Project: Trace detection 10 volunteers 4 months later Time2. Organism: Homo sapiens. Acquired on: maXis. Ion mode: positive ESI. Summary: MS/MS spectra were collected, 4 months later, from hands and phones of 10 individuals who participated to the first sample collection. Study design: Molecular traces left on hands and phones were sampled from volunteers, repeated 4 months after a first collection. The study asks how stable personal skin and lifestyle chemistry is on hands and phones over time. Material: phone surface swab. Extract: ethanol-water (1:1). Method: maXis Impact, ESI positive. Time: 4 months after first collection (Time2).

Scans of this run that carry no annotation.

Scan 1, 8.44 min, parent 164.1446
78.5183 <7>
92.3649 <10>
104.6553 <7>
161.9566 <10>
164.1440 <100>

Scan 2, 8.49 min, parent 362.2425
89.9199 <7>
90.9761 <7>
137.1741 <5>
140.9053 <5>
158.9625 <7>
225.2188 <3>
226.9523 <19>
227.8728 <3>
274.7822 <6>
343.3027 <3>
344.2437 <5>
358.6934 <5>
360.3297 <6>
360.3651 <4>
362.2408 <100>

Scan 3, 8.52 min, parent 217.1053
90.9760 <12>
174.9790 <13>
212.4516 <12>
217.1058 <100>

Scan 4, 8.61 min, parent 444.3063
105.0724 <2>
133.0838 <4>
150.1302 <3>
159.1201 <4>
175.1162 <3>
177.1204 <3>
185.1285 <3>
189.0949 <4>
199.1204 <4>
205.1215 <2>
213.1598 <3>
221.2253 <3>
229.1633 <2>
233.0966 <3>
301.2273 <4>
307.1978 <3>
357.2697 <3>
361.3212 <3>
381.3579 <3>
388.2092 <3>
403.2330 <3>
421.4297 <3>
427.3320 <3>
427.3549 <3>
428.3667 <3>
438.2263 <3>
442.3354 <3>
444.3068 <100>

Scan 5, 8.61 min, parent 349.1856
128.1054 <6>
148.1469 <6>
150.1229 <3>
201.1758 <5>
216.9128 <8>
273.1282 <5>
305.3135 <3>
309.1998 <6>
315.2942 <5>
349.1831 <100>

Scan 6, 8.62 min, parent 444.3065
90.9835 <3>
93.0679 <4>
95.0816 <3>
145.1056 <4>
199.1540 <7>
226.9451 <3>
227.2060 <4>
242.9242 <4>
246.1578 <3>
247.0860 <3>
260.1623 <4>
311.2362 <3>
316.2383 <4>
370.2352 <3>
371.2887 <3>
375.2841 <4>
378.3477 <4>
381.3577 <7>
382.3650 <3>
384.4069 <4>
401.3115 <5>
409.3530 <6>
410.3335 <3>
427.3563 <9>
427.3991 <3>
442.2849 <3>
442.3352 <6>
444.3051 <100>

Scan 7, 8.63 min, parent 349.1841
114.9293 <1>
125.1358 <7>
170.1527 <11>
181.9361 <7>
184.1656 <6>
195.0996 <10>
233.1390 <8>
235.2008 <4>
279.2468 <6>
307.2639 <7>
315.2941 <9>
321.3231 <8>
338.0346 <6>
349.1826 <100>

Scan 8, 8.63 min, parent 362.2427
90.9781 <7>
102.0615 <4>
136.9921 <6>
158.9630 <10>
210.1860 <7>
226.9548 <20>
227.9528 <5>
241.1408 <6>
321.2518 <5>
358.8587 <4>
360.3222 <6>
362.2417 <100>

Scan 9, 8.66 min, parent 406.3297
135.0006 <12>
158.9567 <8>
196.1906 <15>
336.3058 <10>
356.2842 <9>
360.3235 <45>
361.3207 <12>
362.9151 <5>
401.9905 <5>
403.3523 <12>
404.1521 <9>
404.1961 <7>
404.2521 <13>
404.3522 <5>
406.3301 <100>

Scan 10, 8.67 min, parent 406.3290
147.0851 <7>
165.1507 <1>
226.9485 <11>
239.9798 <11>
283.2515 <9>
341.0448 <14>
357.3290 <3>
359.1899 <7>
360.3255 <36>
361.3424 <10>
361.9070 <4>
362.3236 <7>
374.3010 <8>
388.8674 <6>
390.7456 <12>
404.2438 <2>
404.3038 <10>
406.3276 <100>

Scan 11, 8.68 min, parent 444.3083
89.0592 <26>
123.1179 <24>
125.0644 <23>
161.1319 <22>
191.1085 <28>
199.0666 <11>
212.1609 <16>
217.1938 <32>
242.9232 <18>
307.1552 <21>
310.9162 <28>
315.3006 <23>
339.3452 <31>
357.3177 <24>
374.1162 <14>
381.3687 <18>
401.2643 <24>
405.3329 <8>
409.3376 <12>
414.4146 <39>
423.3634 <13>
427.3654 <21>
428.4317 <7>
429.3686 <20>
442.3051 <27>
442.3423 <19>
442.4139 <32>
444.3052 <100>

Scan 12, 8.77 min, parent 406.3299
109.0996 <12>
135.0218 <13>
231.1079 <12>
233.0756 <18>
263.2019 <13>
309.8900 <12>
360.3230 <22>
361.3234 <11>
363.2802 <13>
363.7697 <8>
364.2291 <15>
369.8722 <12>
389.3281 <9>
402.9219 <6>
406.3309 <100>

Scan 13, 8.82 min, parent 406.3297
149.0250 <20>
150.1373 <21>
237.1428 <18>
321.3122 <27>
360.3186 <59>
361.3247 <27>
376.3333 <23>
385.7189 <25>
400.6550 <11>
404.3163 <16>
404.3643 <17>
406.3304 <100>

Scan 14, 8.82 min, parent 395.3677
97.1027 <29>
105.0691 <24>
107.0963 <32>
109.1014 <25>
123.1180 <37>
133.1043 <25>
149.0177 <30>
157.1004 <45>
159.1400 <24>
160.1255 <22>
187.1511 <36>
200.1071 <22>
214.1632 <22>
234.1915 <19>
239.1730 <19>
241.1901 <35>
243.2126 <22>
243.9332 <20>
255.2166 <20>
275.2833 <25>
287.2652 <22>
304.2917 <20>
328.1405 <22>
333.3089 <24>
338.3419 <21>
360.2548 <24>
393.2101 <100>
393.2949 <78>

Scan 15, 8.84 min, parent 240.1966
90.9757 <12>
108.0458 <7>
125.0957 <11>
168.1388 <12>
181.1566 <13>
199.1398 <3>
240.1971 <100>

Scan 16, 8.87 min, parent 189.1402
149.1204 <67>
151.1706 <12>
174.1293 <9>
177.9315 <20>
189.1395 <100>

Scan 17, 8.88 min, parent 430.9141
90.9797 <25>
158.9625 <70>
163.9257 <11>
203.0629 <17>
226.9524 <100>
227.0231 <16>
227.8665 <9>
227.9524 <25>
228.0408 <12>
294.9381 <52>
297.9959 <12>
311.2924 <15>
362.9269 <21>
391.3485 <20>
393.3589 <27>
429.2320 <8>

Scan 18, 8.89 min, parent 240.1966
85.1019 <64>
90.9771 <50>
125.1091 <62>
181.1551 <100>

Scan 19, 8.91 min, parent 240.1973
130.0114 <12>
139.9900 <15>
152.1070 <13>
181.1612 <9>
240.1957 <100>

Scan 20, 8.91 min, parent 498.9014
90.9799 <26>
92.9935 <17>
158.9650 <89>
160.9782 <29>
184.8821 <17>
226.9509 <100>
228.9584 <14>
257.2175 <26>
294.9476 <38>
362.9299 <55>
364.9202 <21>
368.3537 <23>
371.1588 <17>
388.3307 <19>
415.9484 <12>
429.3024 <15>
430.2801 <23>
430.8990 <17>
430.9368 <30>
465.3325 <33>
466.3609 <14>
473.6829 <15>
496.3148 <22>
496.3458 <27>
496.8248 <26>
497.3192 <25>
497.3793 <45>
498.8941 <16>

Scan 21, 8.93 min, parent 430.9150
90.9779 <27>
134.1053 <12>
158.9649 <21>
226.9516 <100>
226.9935 <14>
227.1284 <3>
227.1914 <5>
228.9551 <15>
229.1635 <10>
232.0588 <11>
265.9502 <11>
294.9363 <15>
295.9420 <10>
338.3463 <10>
341.3107 <12>
362.2491 <3>
362.9388 <10>
365.1108 <9>
373.2288 <7>
389.2770 <15>
412.3685 <7>
424.2744 <7>
428.3272 <14>
428.3631 <10>
429.3196 <23>
429.3853 <8>

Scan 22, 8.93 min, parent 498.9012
90.9764 <17>
109.0663 <15>
129.9843 <11>
158.9647 <16>
166.9671 <21>
168.0231 <14>
188.1166 <18>
200.9531 <16>
226.9505 <100>
227.9480 <11>
295.0936 <16>
295.9557 <12>
337.1539 <9>
360.3349 <14>
362.9240 <15>
362.9729 <15>
364.3354 <10>
370.9446 <21>
430.2063 <10>
430.9088 <24>
441.3496 <19>
453.3705 <14>
463.3449 <11>
492.9558 <8>
496.4439 <15>
496.8298 <15>
497.3268 <11>
497.3838 <12>

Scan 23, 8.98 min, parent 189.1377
125.8961 <5>
147.9361 <23>
149.1165 <19>
149.9306 <32>
189.1400 <100>

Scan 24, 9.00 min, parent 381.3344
90.9758 <6>
97.0987 <6>
106.9542 <6>
107.9651 <4>
142.9344 <2>
158.9642 <4>
175.9460 <5>
176.9373 <5>
227.9533 <4>
242.9146 <3>
243.9393 <4>
247.0920 <6>
247.2390 <4>
266.1507 <2>
274.0560 <5>
321.3191 <6>
332.3392 <4>
338.3400 <4>
340.2185 <5>
343.2537 <4>
365.2314 <5>
379.1889 <6>
379.2303 <2>
379.3332 <12>
381.3354 <100>

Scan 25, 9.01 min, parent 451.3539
103.0086 <20>
207.8838 <19>
214.9589 <36>
228.9550 <16>
254.2445 <22>
329.8080 <24>
376.7540 <10>
381.2872 <31>
381.3305 <37>
382.3294 <14>
398.8561 <9>
449.1943 <21>
451.3553 <100>

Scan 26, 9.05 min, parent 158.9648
90.9769 <100>
91.0024 <25>
115.9621 <19>
131.9610 <20>
135.9806 <13>
158.9663 <16>

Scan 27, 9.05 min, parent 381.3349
107.9648 <11>
111.0873 <16>
158.9677 <14>
175.9540 <10>
226.9510 <6>
241.2581 <8>
243.9356 <10>
270.2641 <10>
271.1711 <9>
312.1073 <6>
313.2616 <12>
321.3158 <8>
337.7344 <10>
338.3445 <18>
339.1660 <11>
339.2503 <6>
341.2474 <12>
344.1875 <10>
348.1904 <8>
379.2926 <10>
381.3331 <100>

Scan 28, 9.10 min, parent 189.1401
101.9611 <18>
106.9074 <21>
134.0959 <19>
147.9303 <18>
149.1211 <19>
149.9303 <14>
153.0141 <9>
160.8899 <18>
189.1369 <100>

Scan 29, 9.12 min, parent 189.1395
83.8963 <11>
90.9380 <13>
106.9029 <14>
149.1231 <12>
149.8913 <6>
159.0899 <14>
165.9449 <9>
173.1251 <10>
189.1374 <100>

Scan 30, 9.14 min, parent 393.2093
120.9833 <12>
158.9721 <15>
176.9060 <8>
223.0912 <13>
223.2101 <20>
226.9640 <14>
375.8592 <13>
389.3631 <4>
390.2433 <16>
391.2032 <14>
391.2780 <3>
393.2090 <100>

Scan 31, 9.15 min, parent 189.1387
106.9050 <15>
134.1121 <5>
147.9242 <19>
189.1371 <100>

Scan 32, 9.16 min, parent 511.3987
113.1357 <7>
142.9418 <9>
158.9699 <11>
192.9319 <6>
199.1513 <13>
216.9451 <10>
226.9545 <10>
242.9181 <7>
250.2496 <12>
270.9814 <8>
273.1743 <12>
330.8431 <8>
345.7441 <6>
362.9346 <7>
378.3324 <8>
381.7933 <7>
385.2895 <8>
405.8148 <8>
409.4110 <8>
430.9037 <11>
441.3001 <20>
442.3025 <19>
445.3206 <10>
469.3613 <7>
471.3875 <9>
508.4703 <6>
509.3329 <10>
511.4003 <100>

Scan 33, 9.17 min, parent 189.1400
147.9320 <47>
149.1175 <47>
149.9279 <18>
174.1111 <15>
189.1390 <100>

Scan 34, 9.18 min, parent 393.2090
146.8779 <8>
158.9670 <10>
222.1854 <10>
226.9542 <10>
255.2137 <9>
303.2444 <10>
303.3034 <5>
327.0926 <10>
368.0215 <11>
378.3247 <5>
391.2108 <10>
391.3092 <10>
393.2105 <100>

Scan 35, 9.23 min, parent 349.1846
109.1055 <3>
111.0789 <6>
121.1035 <5>
180.1525 <4>
217.1970 <2>
280.8652 <6>
292.0648 <4>
319.1184 <1>
321.3157 <4>
347.2811 <1>
349.1833 <100>

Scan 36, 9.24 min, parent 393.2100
139.1035 <10>
158.9642 <4>
226.9593 <7>
255.9388 <10>
308.8914 <9>
327.9999 <6>
391.2024 <7>
391.3088 <10>
393.2099 <100>

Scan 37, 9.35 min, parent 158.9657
90.9769 <100>
91.0203 <10>
91.0632 <5>
91.9790 <16>
135.9787 <12>

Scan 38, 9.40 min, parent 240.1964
119.0861 <7>
125.0979 <10>
129.9885 <9>
139.1058 <5>
144.1051 <9>
153.1616 <4>
158.9592 <8>
181.1690 <14>
183.8226 <9>
199.1061 <11>
240.1962 <100>

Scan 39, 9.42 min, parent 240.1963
125.0936 <9>
133.0883 <10>
152.1045 <10>
163.1521 <8>
181.1532 <9>
238.1463 <7>
240.1949 <100>

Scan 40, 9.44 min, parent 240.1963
80.0762 <6>
95.0856 <19>
102.1259 <18>
107.0841 <17>
115.9279 <18>
125.1027 <16>
152.1119 <12>
163.1495 <11>
167.1238 <11>
184.1306 <14>
188.0263 <18>
203.1396 <4>
224.1506 <16>
240.1964 <100>

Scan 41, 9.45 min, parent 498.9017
90.9770 <38>
120.9657 <18>
150.1229 <16>
155.1832 <14>
158.9650 <73>
159.0046 <15>
171.0782 <14>
219.0579 <16>
226.8493 <17>
226.9525 <100>
227.9688 <25>
228.9585 <18>
233.0883 <16>
272.0078 <17>
294.9401 <29>
338.0934 <16>
345.2145 <17>
345.2743 <22>
362.9290 <49>
362.9953 <16>
429.3064 <17>
430.9099 <16>
434.3271 <21>
456.3284 <19>
457.3413 <49>
458.3588 <26>
496.8337 <17>
497.3085 <32>

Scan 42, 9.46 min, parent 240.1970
98.1017 <9>
111.1168 <6>
125.1360 <12>
127.0535 <7>
156.0995 <4>
181.1517 <12>
199.1065 <9>
217.0009 <8>
222.1885 <5>
240.1992 <100>

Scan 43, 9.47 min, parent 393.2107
90.9722 <8>
129.9910 <10>
130.9959 <12>
133.1068 <9>
176.9987 <8>
255.9361 <8>
256.9655 <6>
287.1578 <9>
322.2479 <9>
389.8660 <6>
391.1796 <8>
391.2229 <9>
391.3725 <3>
393.2116 <100>

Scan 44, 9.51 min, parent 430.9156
90.9763 <13>
137.0642 <6>
150.1373 <3>
158.9626 <38>
159.9645 <7>
164.1447 <12>
213.1566 <6>
226.9504 <100>
227.9554 <16>
232.7682 <3>
265.9625 <7>
292.9702 <8>
294.9370 <18>
362.9203 <13>
363.2147 <2>
363.2413 <6>
363.9347 <11>
384.8750 <4>
389.3428 <6>
392.1280 <3>
392.9482 <4>
393.2796 <7>
396.8992 <6>
429.2708 <5>
429.3279 <11>
429.4048 <3>

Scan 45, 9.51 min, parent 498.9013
90.9778 <31>
158.9658 <39>
159.9695 <15>
184.8819 <12>
197.0027 <13>
226.9516 <100>
227.0049 <10>
243.1319 <9>
276.1689 <11>
294.9444 <26>
297.0551 <19>
345.2072 <10>
362.9294 <11>
385.7852 <10>
388.3381 <12>
391.8601 <15>
429.3264 <11>
430.9155 <12>
455.3057 <13>
456.3362 <12>
456.8338 <12>
458.3451 <14>
493.3170 <8>
495.8531 <15>
496.2919 <11>
496.4205 <13>
497.3033 <16>
497.3838 <12>

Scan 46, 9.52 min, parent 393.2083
90.9789 <11>
226.9539 <13>
256.9619 <9>
284.7946 <13>
295.8934 <1>
326.0887 <7>
349.2718 <9>
350.0831 <3>
355.1432 <10>
393.2077 <100>

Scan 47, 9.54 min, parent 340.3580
111.0832 <6>
115.0681 <9>
125.0980 <9>
297.2406 <8>
298.1231 <8>
300.2023 <9>
320.1328 <10>
321.3125 <8>
326.1646 <3>
338.3458 <9>
340.3545 <100>

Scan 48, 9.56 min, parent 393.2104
161.1247 <3>
191.0649 <15>
226.9632 <24>
258.9055 <16>
259.0817 <20>
309.3152 <16>
313.2831 <25>
351.1904 <14>
382.0033 <24>
391.2077 <17>
393.2115 <100>

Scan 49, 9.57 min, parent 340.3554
198.1835 <21>
214.2100 <16>
216.9245 <12>
256.0633 <13>
300.9994 <12>
334.9900 <9>
338.1043 <22>
338.3448 <17>
340.3560 <100>

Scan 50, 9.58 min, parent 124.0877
100.9568 <17>
105.9535 <40>
124.0872 <100>

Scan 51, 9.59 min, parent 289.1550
233.0937 <44>
267.0579 <43>
289.1536 <100>
